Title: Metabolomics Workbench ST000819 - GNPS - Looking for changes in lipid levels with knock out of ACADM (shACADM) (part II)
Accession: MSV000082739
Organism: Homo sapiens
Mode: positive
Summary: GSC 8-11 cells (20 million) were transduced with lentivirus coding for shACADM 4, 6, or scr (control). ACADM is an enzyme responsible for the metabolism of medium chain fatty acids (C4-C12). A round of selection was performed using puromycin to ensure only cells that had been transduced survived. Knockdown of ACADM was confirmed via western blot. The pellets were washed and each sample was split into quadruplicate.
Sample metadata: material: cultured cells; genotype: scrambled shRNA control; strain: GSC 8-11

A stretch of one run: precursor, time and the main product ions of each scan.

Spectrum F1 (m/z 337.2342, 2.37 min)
337.2314 / 100; 295.2103 / 3
279.0917 / 28; 273.2566 / 3
254.1506 / 2; 250.2376 / 5
238.1606 / 3; 236.1772 / 2
236.1431 / 2; 236.1284 / 2
234.9176 / 3; 216.9429 / 11
201.0381 / 1; 194.0960 / 2
166.1308 / 2; 149.1008 / 1
84.0817 / 1; 81.0737 / 2
59.0635 / 8; 57.0784 / 2

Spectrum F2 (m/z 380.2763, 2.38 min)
380.2748 / 93; 363.3147 / 5
334.2739 / 28; 321.2121 / 4
279.0941 / 3; 266.1735 / 10
266.1431 / 6; 250.1783 / 32
238.1416 / 22; 222.1461 / 100
221.1746 / 33; 221.1376 / 6
220.1671 / 4; 220.1279 / 5
206.1531 / 6; 195.1192 / 3
194.1519 / 4; 193.1435 / 82
192.1351 / 11; 178.1192 / 13
164.1046 / 11; 151.0978 / 3
150.0898 / 8; 136.0732 / 6
108.0422 / 3; 94.0280 / 10
81.0196 / 14

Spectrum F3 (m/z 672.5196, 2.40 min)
672.5233 / 100; 655.5295 / 1
655.4899 / 11; 655.4319 / 1
655.4055 / 2; 637.4469 / 1
637.4006 / 2; 613.3431 / 10
611.2578 / 2; 547.0151 / 1
489.3521 / 8; 459.2906 / 1
415.2303 / 1; 376.3242 / 1
373.3171 / 1; 329.2957 / 1
285.2860 / 1; 259.1640 / 3
177.1116 / 1; 133.0880 / 1
89.0625 / 1

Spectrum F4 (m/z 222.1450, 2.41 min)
222.1441 / 100; 205.1054 / 3
204.0708 / 6; 187.0881 / 12
187.0630 / 12; 180.9765 / 97
180.1151 / 13; 162.1190 / 11
140.0018 / 14; 138.1004 / 13
107.0444 / 4; 102.9694 / 5
98.9748 / 21

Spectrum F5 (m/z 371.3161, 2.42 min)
371.3174 / 16; 354.3365 / 100
337.3029 / 17; 326.3069 / 28
319.3042 / 7; 311.1978 / 4
309.3146 / 9; 251.0580 / 3
209.1802 / 3; 135.1150 / 5
129.0533 / 13; 111.1197 / 4
88.1130 / 8; 83.0903 / 4
71.0885 / 4; 59.0634 / 33

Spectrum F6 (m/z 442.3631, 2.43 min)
442.3666 / 100; 425.3323 / 5
407.3515 / 1; 407.2347 / 1
383.3122 / 3; 382.2335 / 3
382.2198 / 4; 381.2237 / 2
340.2240 / 1; 327.2901 / 4
323.2242 / 1; 322.2144 / 21
321.2126 / 9; 155.0061 / 2
89.1142 / 4; 88.1128 / 11
59.0634 / 40

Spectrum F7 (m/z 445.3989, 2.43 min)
445.3996 / 72; 428.3121 / 4
88.1134 / 100; 88.0756 / 8

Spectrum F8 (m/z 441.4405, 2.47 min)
441.4371 / 100; 424.3301 / 3
383.3033 / 6; 381.2349 / 11
354.3472 / 3; 354.3317 / 8
321.2101 / 47; 88.1130 / 89
88.0769 / 5; 59.0641 / 3

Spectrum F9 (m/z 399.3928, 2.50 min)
399.3894 / 68; 382.2978 / 11
381.3175 / 5; 354.3350 / 100
339.1608 / 4; 338.9722 / 6
337.3088 / 18; 336.3260 / 19
319.2996 / 14; 301.2859 / 11
299.1600 / 25; 291.2692 / 4
290.2518 / 7; 289.2456 / 3
228.1954 / 7; 212.1953 / 6
199.0705 / 13; 129.0486 / 3
83.0870 / 3; 59.0643 / 5
57.0725 / 5

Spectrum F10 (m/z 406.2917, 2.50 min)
406.2948 / 77; 389.2409 / 4
389.1017 / 4; 376.3173 / 47
360.2881 / 12; 306.2044 / 24
290.2101 / 5; 266.1714 / 11
261.2116 / 8; 261.2003 / 9
260.1985 / 11; 260.1804 / 3
250.1768 / 100; 223.0625 / 5
221.1710 / 20; 206.1535 / 4
81.0211 / 6

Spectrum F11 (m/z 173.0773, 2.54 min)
173.0779 / 100; 157.0780 / 6
155.0708 / 12; 154.9764 / 60
137.0578 / 10; 131.9621 / 11
131.9324 / 6; 131.0827 / 12
127.1138 / 6; 113.9510 / 82
113.1154 / 4; 109.0649 / 3
89.0361 / 3; 81.0760 / 3
71.9477 / 6; 71.9406 / 4
69.9633 / 21; 68.0569 / 4

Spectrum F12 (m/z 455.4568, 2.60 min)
455.4511 / 86; 438.4413 / 14
437.2054 / 5; 414.2709 / 41
397.3705 / 7; 354.3361 / 7
340.3000 / 5; 336.3230 / 5
321.2036 / 7; 102.1263 / 100
102.0936 / 4; 101.1099 / 9
100.1109 / 5; 85.0288 / 3

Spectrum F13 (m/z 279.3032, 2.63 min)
219.0903 / 12; 219.0531 / 30
219.0184 / 12; 205.0866 / 15
201.0447 / 86; 183.0341 / 4
173.0495 / 10; 171.0318 / 5
159.0339 / 51; 158.9958 / 72
149.0233 / 100; 121.0281 / 6
98.9758 / 96; 97.1032 / 4
88.1143 / 12; 77.0406 / 3

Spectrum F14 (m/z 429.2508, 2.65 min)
429.2526 / 95; 369.2254 / 14
295.1934 / 100

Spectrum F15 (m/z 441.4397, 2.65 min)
441.4407 / 100; 383.3107 / 8
381.2507 / 8; 354.3325 / 6
321.2025 / 4; 88.1136 / 89
88.0779 / 8

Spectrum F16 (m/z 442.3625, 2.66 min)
442.3629 / 100; 425.2530 / 2
407.2547 / 6; 384.3096 / 5
379.3148 / 1; 327.2905 / 3
89.1151 / 4; 88.1133 / 12
88.0747 / 1; 59.0634 / 38

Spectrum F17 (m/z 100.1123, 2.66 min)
100.1139 / 100; 83.0882 / 77
59.0675 / 10; 59.0526 / 4
58.0692 / 8; 56.9661 / 6
55.0588 / 70; 53.0434 / 6

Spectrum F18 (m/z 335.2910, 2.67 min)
335.2921 / 100; 300.2220 / 2
293.2083 / 1; 265.1425 / 1
256.9669 / 11; 252.0959 / 4
149.0259 / 4; 89.0654 / 1

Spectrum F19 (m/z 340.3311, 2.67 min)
340.3319 / 47; 323.2629 / 6
323.2098 / 7; 323.1743 / 9
305.2452 / 4; 282.2872 / 4
280.1931 / 3; 211.0935 / 4
102.0955 / 4; 59.0635 / 100

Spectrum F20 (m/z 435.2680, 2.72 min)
435.2660 / 68; 400.3289 / 5
375.2435 / 23; 361.2298 / 3
353.2656 / 100; 301.2106 / 8
171.1482 / 9; 154.1221 / 7
104.9935 / 10; 88.1126 / 3

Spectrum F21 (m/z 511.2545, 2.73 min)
511.2546 / 53; 451.2318 / 100
391.2083 / 3; 377.1961 / 18
353.2630 / 5; 213.0009 / 4
184.0737 / 5; 104.1087 / 5

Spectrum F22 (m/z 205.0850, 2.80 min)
205.0861 / 54; 190.1477 / 26
188.1494 / 17; 188.0971 / 60
187.0938 / 43; 170.1206 / 33
170.0875 / 73; 169.9679 / 16
163.9671 / 48; 162.1351 / 32
160.1000 / 16; 149.1046 / 23
145.0490 / 30; 142.0979 / 15
128.9552 / 21; 124.0820 / 14
123.0779 / 28; 118.1257 / 31
118.0853 / 48; 103.9748 / 29
102.9707 / 10; 97.0986 / 25
84.9989 / 100; 82.0745 / 6
77.0402 / 11

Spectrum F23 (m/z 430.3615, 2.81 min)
430.3623 / 100; 413.3476 / 16
413.3317 / 5; 413.2322 / 2
370.2267 / 2; 296.1892 / 2
185.1537 / 12; 115.0738 / 3
102.1299 / 4; 88.1122 / 13
85.0664 / 1; 59.0633 / 35

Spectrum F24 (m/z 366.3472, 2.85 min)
366.3471 / 70; 349.2899 / 4
279.0922 / 36; 201.0441 / 3
88.1132 / 11; 59.0638 / 100

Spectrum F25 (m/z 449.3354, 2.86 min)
432.3025 / 4; 432.2811 / 4
431.3206 / 5; 431.2740 / 4
414.3537 / 7; 414.2798 / 7
404.9966 / 10; 390.9766 / 3
389.2747 / 5; 389.2496 / 6
389.1888 / 4; 389.1251 / 5
386.3362 / 8; 366.2183 / 4
366.1997 / 4; 366.1727 / 6
346.9024 / 3; 329.0744 / 10
328.9781 / 3; 285.0068 / 4
282.9615 / 4; 233.1447 / 4
88.1130 / 3; 59.0634 / 100

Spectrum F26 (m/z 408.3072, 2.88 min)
408.3087 / 80; 406.2925 / 26
362.3021 / 26; 278.2104 / 4
266.1723 / 39; 250.1778 / 100
249.2059 / 3; 249.1697 / 5
248.1618 / 6; 222.1819 / 6
221.1745 / 68; 220.1668 / 8
206.1514 / 10; 192.1352 / 6
178.1199 / 8; 164.1039 / 6
150.0883 / 5; 149.0224 / 3
136.0726 / 3; 94.0273 / 5
81.0197 / 12

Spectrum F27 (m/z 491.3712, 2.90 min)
491.3754 / 100; 482.8604 / 44
474.4133 / 10; 474.3762 / 5
474.3462 / 4; 459.2780 / 3
456.2749 / 4; 448.2863 / 8
409.3206 / 6; 409.3011 / 16
363.3067 / 5; 362.2206 / 9
321.2144 / 3; 313.3170 / 4
269.2793 / 3; 266.1698 / 4
251.1818 / 10; 250.1794 / 5
223.1928 / 3; 222.1790 / 6
221.1769 / 5; 221.1361 / 8
208.1073 / 4; 177.1112 / 10
133.0860 / 9; 106.0836 / 3
89.0620 / 6; 81.0203 / 3

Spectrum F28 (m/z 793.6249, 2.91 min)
793.6270 / 40; 408.3083 / 100
406.2918 / 11; 362.3034 / 13
266.1728 / 14; 250.1773 / 29
221.1746 / 29

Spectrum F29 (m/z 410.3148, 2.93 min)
410.3122 / 100; 408.2969 / 17
364.3089 / 15; 362.3082 / 3
296.1639 / 2; 280.2112 / 3
268.1769 / 14; 267.1723 / 11
266.1709 / 6; 252.1823 / 32
251.1790 / 32; 250.1767 / 22
248.1564 / 2; 223.1808 / 18
222.1775 / 23; 221.1727 / 20
220.1665 / 3; 207.1531 / 2
206.1517 / 3; 193.1360 / 2
179.1207 / 5; 178.1205 / 2
165.1104 / 3; 164.1043 / 2
150.0881 / 3; 94.0279 / 4
82.0242 / 2; 81.0205 / 8

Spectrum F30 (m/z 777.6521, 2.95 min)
777.6492 / 100; 392.3325 / 59
390.3174 / 8; 346.3270 / 9
318.3354 / 3; 250.1977 / 28
234.2026 / 55; 233.1944 / 11
232.1858 / 3; 206.2072 / 8
205.1995 / 13; 204.1920 / 13
190.1754 / 2

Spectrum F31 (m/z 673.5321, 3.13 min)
673.5307 / 76; 389.2636 / 6
367.2808 / 17; 329.2419 / 100

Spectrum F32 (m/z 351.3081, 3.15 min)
351.3077 / 100; 334.3098 / 25
333.2990 / 1; 317.2821 / 14
299.2738 / 1; 289.2871 / 1
261.2216 / 1; 149.1325 / 1
135.1156 / 1; 123.1168 / 1
121.1010 / 1; 109.1008 / 1
99.0643 / 1; 95.0871 / 2
81.0721 / 2; 67.0561 / 1

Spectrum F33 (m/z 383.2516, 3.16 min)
383.2513 / 37; 341.2327 / 3
323.2252 / 100

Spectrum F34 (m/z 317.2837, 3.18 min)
317.2804 / 100; 300.2350 / 5
300.1384 / 3; 299.2637 / 1
282.2502 / 13; 264.2443 / 6
256.9618 / 19; 197.0832 / 2
197.0525 / 1; 196.9504 / 2
196.9202 / 2; 163.1534 / 1
149.1257 / 8; 137.1289 / 3
135.1159 / 8; 133.1047 / 3
132.0613 / 3; 123.1237 / 1
123.1128 / 3; 121.1058 / 4
102.0947 / 3; 98.9768 / 2
94.0765 / 2; 88.1151 / 2
81.0742 / 4; 74.1011 / 1
67.0595 / 2; 55.0668 / 1

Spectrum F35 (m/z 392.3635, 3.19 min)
351.3100 / 13; 280.1642 / 7
279.1610 / 3; 250.1981 / 22
234.2041 / 100; 233.1936 / 6
206.2066 / 4; 205.2014 / 9
204.1926 / 28; 190.1804 / 4
168.0374 / 5; 167.0353 / 9
162.1461 / 3; 150.0262 / 30
149.0229 / 60; 59.0622 / 18

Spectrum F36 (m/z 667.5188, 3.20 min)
667.5128 / 100; 611.2852 / 3
611.2619 / 5; 610.2737 / 2
607.4955 / 17; 607.3057 / 3
563.2613 / 3; 555.2059 / 1
552.5005 / 1; 526.4169 / 1
409.0962 / 1; 408.3058 / 2
408.0984 / 3; 383.2404 / 5
382.2661 / 1; 353.0433 / 1
352.0518 / 3; 351.0545 / 2
351.0373 / 1; 334.3069 / 4
323.2267 / 15; 317.2818 / 3
309.2116 / 17; 282.1441 / 4
221.1770 / 2; 217.2005 / 1
123.1190 / 1

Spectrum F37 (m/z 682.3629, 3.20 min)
682.3579 / 42; 665.3311 / 13
609.2693 / 100; 553.2090 / 13
407.0997 / 48; 351.0374 / 48
203.1782 / 3

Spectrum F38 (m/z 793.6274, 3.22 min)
793.6229 / 57; 408.3066 / 100
362.3017 / 23; 294.1658 / 5
266.1718 / 21; 250.1773 / 44
249.1692 / 5; 222.1821 / 5
221.1743 / 56; 220.1659 / 8
206.1501 / 3

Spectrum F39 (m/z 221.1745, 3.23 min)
205.1499 / 14; 203.1143 / 55
203.1053 / 14; 193.1598 / 27
179.1020 / 52; 175.1480 / 25
165.0864 / 56; 161.0983 / 73
151.0622 / 35; 144.0718 / 23
143.0537 / 81; 143.0461 / 35
143.0189 / 86; 137.0593 / 23
133.1021 / 100; 119.0846 / 11
111.0831 / 41; 101.0135 / 58
101.0075 / 19; 98.9790 / 43
91.0517 / 18; 83.0141 / 35
82.9975 / 70; 62.9821 / 23
59.0629 / 11; 55.0242 / 14

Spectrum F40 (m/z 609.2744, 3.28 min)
609.2710 / 100; 553.2120 / 28
497.1454 / 9; 407.1006 / 53
351.0391 / 96; 203.1790 / 4

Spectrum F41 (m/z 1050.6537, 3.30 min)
1050.6465 / 100; 988.5013 / 1
886.6290 / 1; 609.2674 / 27
553.2104 / 2; 407.1018 / 18
351.0360 / 10; 349.9090 / 1
259.1648 / 3; 244.1910 / 3
244.1816 / 1; 228.1938 / 4
227.1813 / 1; 227.1650 / 1
209.1760 / 1; 209.1579 / 3
173.1295 / 1

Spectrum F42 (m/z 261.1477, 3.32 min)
244.1871 / 21; 244.1520 / 5
243.1651 / 7; 227.1549 / 8
226.1815 / 6; 226.1580 / 3
226.1460 / 5; 220.0922 / 6
220.0559 / 7; 208.1639 / 3
201.0619 / 21; 201.0267 / 19
200.0578 / 16; 200.0161 / 5
190.1714 / 4; 160.0352 / 14
159.9990 / 27; 159.0339 / 21
158.9964 / 32; 142.0847 / 4
141.0435 / 6; 141.0033 / 31
140.0018 / 29; 99.9794 / 25
98.9755 / 100; 88.1123 / 7
74.0953 / 3; 59.0642 / 4

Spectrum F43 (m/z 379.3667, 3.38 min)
379.3653 / 100; 362.3393 / 4
362.2031 / 5; 361.2440 / 10
344.1802 / 3; 334.3045 / 4
321.1848 / 3; 319.1983 / 3
319.0033 / 8; 318.9489 / 4
296.2010 / 5; 296.1852 / 5
296.1662 / 5; 280.0941 / 3
279.0957 / 3; 275.0264 / 5
258.9637 / 8; 258.9413 / 13
256.9993 / 11; 254.1447 / 3
250.0826 / 4; 235.1467 / 3
232.0662 / 5; 214.9517 / 49
197.1358 / 3; 194.0945 / 4
169.1044 / 4; 154.9296 / 5

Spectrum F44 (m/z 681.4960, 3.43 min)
681.4912 / 100; 672.9855 / 10
664.4570 / 19; 664.4148 / 2
621.3116 / 1; 619.7928 / 1
619.2483 / 1; 608.4026 / 4
584.4470 / 1; 552.3308 / 2
551.3544 / 2; 546.8466 / 1
453.2239 / 2; 413.2704 / 2
385.3789 / 2; 341.3492 / 1
341.3309 / 1; 309.1944 / 1
265.1677 / 1; 184.0755 / 1
177.1131 / 1; 133.0841 / 4
89.0601 / 1

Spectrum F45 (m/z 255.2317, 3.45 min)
255.2293 / 100; 238.1872 / 13
237.2230 / 95; 237.1432 / 19
219.2080 / 29; 213.1263 / 22
213.0899 / 20; 212.1391 / 8
199.1688 / 8; 196.1112 / 8
195.1044 / 8; 177.1615 / 15
163.1497 / 16; 154.9787 / 7
154.0813 / 10; 153.0980 / 15
149.1353 / 25; 145.0999 / 7
127.0367 / 5; 121.1066 / 18
107.0861 / 17; 98.9792 / 8
97.0638 / 20; 95.0877 / 16
84.0839 / 8; 79.0567 / 10
69.0716 / 25; 55.0616 / 8

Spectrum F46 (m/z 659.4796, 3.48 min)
659.4816 / 100; 650.9692 / 17
642.4899 / 3; 642.4095 / 1
641.3993 / 1; 618.2055 / 2
599.2938 / 1; 597.2552 / 1
596.2020 / 1; 518.3934 / 1
385.3730 / 1; 350.3357 / 5
350.2995 / 1; 350.2737 / 1
350.2544 / 1; 349.3385 / 1
349.2733 / 3; 349.0649 / 1
349.0570 / 2; 341.3418 / 3
333.2809 / 1; 177.1123 / 4
133.0836 / 4; 117.0897 / 1
89.0568 / 2

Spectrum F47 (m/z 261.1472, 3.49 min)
244.1487 / 5; 243.1567 / 12
226.1880 / 9; 226.1461 / 9
220.1045 / 11; 201.0618 / 11
201.0253 / 33; 200.9683 / 11
200.0244 / 5; 160.0385 / 23
160.0022 / 28; 159.0333 / 23
159.0240 / 5; 158.9934 / 27
141.0317 / 21; 141.0020 / 20
140.9576 / 7; 140.0006 / 41
123.1218 / 4; 99.9797 / 44
98.9767 / 100; 88.1108 / 10

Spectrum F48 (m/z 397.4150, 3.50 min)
397.4140 / 29; 88.1133 / 100
88.0768 / 6

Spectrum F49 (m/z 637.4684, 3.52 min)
637.4614 / 100; 628.9567 / 6
620.6111 / 19; 577.3160 / 1
517.3190 / 5; 496.3952 / 2
341.3336 / 3; 328.3226 / 1
328.2417 / 4; 328.0809 / 19
328.0163 / 1; 327.0764 / 20
327.0552 / 2; 327.0106 / 6
311.3067 / 22; 310.3110 / 20
184.0734 / 3; 177.1138 / 2
174.9892 / 1; 133.0880 / 4
117.0921 / 2

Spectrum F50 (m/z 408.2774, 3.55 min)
408.2786 / 71; 391.2845 / 65
348.2576 / 38; 346.2416 / 4
279.1602 / 10; 261.1491 / 3
167.0342 / 14; 149.0231 / 100
113.1341 / 3; 71.0880 / 3

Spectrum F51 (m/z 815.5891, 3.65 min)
815.5897 / 100; 755.5685 / 34
681.5325 / 7; 663.5238 / 7
457.2830 / 69; 415.2716 / 3
397.2632 / 6; 323.2253 / 12
